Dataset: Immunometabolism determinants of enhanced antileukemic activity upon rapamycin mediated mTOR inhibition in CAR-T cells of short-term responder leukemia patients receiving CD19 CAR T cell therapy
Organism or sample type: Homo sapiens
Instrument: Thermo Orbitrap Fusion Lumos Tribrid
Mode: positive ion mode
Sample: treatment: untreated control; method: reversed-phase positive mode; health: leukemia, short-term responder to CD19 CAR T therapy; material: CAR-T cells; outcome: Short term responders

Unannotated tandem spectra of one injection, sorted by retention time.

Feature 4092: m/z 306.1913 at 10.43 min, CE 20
strong (>30%): 297.2352 276.0205 267.1020 125.0593 97.0648 55.9164

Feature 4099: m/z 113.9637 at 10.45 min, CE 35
strong (>30%): 71.0289
medium (5-30%): 91.0571 82.0135 80.0341 73.0466 62.0236 42.0337
weak (<5%): 100.0240 72.9369 69.0696 62.9895 61.0102 58.9976 58.0649 55.0540 44.0129 41.0385 40.9871

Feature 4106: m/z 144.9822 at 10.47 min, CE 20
strong (>30%): 122.0189 121.9659 103.9553
medium (5-30%): 131.9614 104.0084 93.0363 75.0258 62.9288
weak (<5%): 144.9818 81.0141

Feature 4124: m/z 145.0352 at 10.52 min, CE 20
strong (>30%): 122.0190 121.9659 103.9553
medium (5-30%): 131.9614 104.0084 93.0364 75.0259 62.9289
weak (<5%): 81.0141

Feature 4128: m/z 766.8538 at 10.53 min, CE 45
strong (>30%): 709.7399 240.0979 149.6227 149.6120 149.6023 130.0496 129.1020 120.0806

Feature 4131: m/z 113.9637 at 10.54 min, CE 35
strong (>30%): 71.0289
medium (5-30%): 91.0571 82.0135 80.0341 73.0466 62.0236 42.0337
weak (<5%): 100.0242 72.9369 69.0697 61.0103 58.9976 58.0649 55.0541 44.0130 43.0177 40.9871

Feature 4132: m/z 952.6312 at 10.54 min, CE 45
strong (>30%): 934.0767 914.0990 913.8989 913.6986 913.4977 854.5058 789.9756 726.4288 725.9286 260.1060
medium (5-30%): 934.2211 933.9326 933.7921 914.2994 854.0045 790.4760 373.1903 187.1439 129.1019

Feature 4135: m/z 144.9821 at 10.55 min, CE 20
strong (>30%): 122.0190 121.9659 103.9553
medium (5-30%): 131.9615 104.0084 93.0364 75.0259 62.9289
weak (<5%): 144.9819 81.0141 72.0088

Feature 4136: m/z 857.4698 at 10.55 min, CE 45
strong (>30%): 854.5044 854.0021 852.0722 851.6710 817.4442 817.3190 817.1932 790.4755 789.9747 726.4290 725.9264 682.8823 682.6313 373.1896 260.1059

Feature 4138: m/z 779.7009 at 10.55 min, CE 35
strong (>30%): 779.7005 726.9528 726.8410 726.7294 726.6183 726.5071
medium (5-30%): 778.1564 777.9725 727.1747 727.0638 726.3962 602.3463

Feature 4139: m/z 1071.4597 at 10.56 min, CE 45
strong (>30%): 1065.0869 1064.8369 1064.5876 1064.3375 1049.5973 910.5074 910.1749 909.8392 909.5056 373.1899 260.1058 187.1437
medium (5-30%): 129.1018

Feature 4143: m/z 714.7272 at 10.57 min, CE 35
strong (>30%): 714.7265 713.2253 713.1417 712.9751 682.8823 654.2571 654.1569 654.0575 653.9567 602.6809 602.3468 260.1063
medium (5-30%): 712.8915 653.8569 546.3076
